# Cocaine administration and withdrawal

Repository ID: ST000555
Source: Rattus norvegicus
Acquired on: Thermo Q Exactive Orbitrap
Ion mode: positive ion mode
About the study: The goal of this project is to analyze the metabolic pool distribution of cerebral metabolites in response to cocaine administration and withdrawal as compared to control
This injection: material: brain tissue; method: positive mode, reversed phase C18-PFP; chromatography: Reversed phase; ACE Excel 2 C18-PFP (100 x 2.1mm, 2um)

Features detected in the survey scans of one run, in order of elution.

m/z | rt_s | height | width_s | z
191.3 | 92 | 4.5e4 | 3 | -
192.0 | 92 | 8.8e4 | 3 | -
391.1 | 92 | 4.6e4 | 3 | 1
387.6 | 92 | 3.8e4 | 2 | -
397.1 | 92 | 3.2e4 | 2 | -
510.1 | 93 | 6.1e4 | 3 | 1
257.2 | 93 | 6.0e4 | 3 | -
300.0 | 93 | 3.8e4 | 3 | -
249.0 | 93 | 3.6e4 | 3 | -
353.9 | 93 | 3.7e4 | 3 | -
255.3 | 93 | 3.6e4 | 9 | -
281.2 | 94 | 3.8e4 | 3 | -
379.3 | 94 | 2.8e4 | 5 | -
253.0 | 94 | 1.1e5 | 1 | 1
467.8 | 94 | 6.9e4 | 1 | 1
140.2 | 94 | 6.9e4 | 2 | -
317.1 | 94 | 4.7e4 | 1 | -
467.2 | 94 | 3.7e4 | 4 | -
252.3 | 94 | 3.6e4 | 3 | -
236.2 | 94 | 2.8e4 | 3 | -
492.5 | 95 | 6.1e4 | 1 | -
318.1 | 95 | 5.6e4 | 1 | -
656.2 | 95 | 4.0e4 | 2 | 1
302.8 | 95 | 3.8e4 | 2 | -
190.2 | 95 | 3.1e4 | 5 | -
271.1 | 95 | 8.2e4 | 2 | -
237.1 | 96 | 7.0e4 | 2 | 1
404.2 | 96 | 4.9e4 | 2 | -
453.7 | 96 | 4.2e4 | 6 | -
417.3 | 96 | 5.7e4 | 2 | -
555.9 | 96 | 4.5e4 | 2 | -
239.2 | 96 | 3.3e4 | 2 | -
243.3 | 96 | 9.0e4 | 1 | -
194.2 | 96 | 8.9e4 | 3 | -
456.0 | 96 | 6.1e4 | 4 | -
485.4 | 96 | 6.0e4 | 1 | 1
189.1 | 96 | 5.4e4 | 2 | -
586.2 | 96 | 4.5e4 | 3 | 1
504.7 | 96 | 4.4e4 | 1 | 1
586.8 | 96 | 4.1e4 | 2 | 1
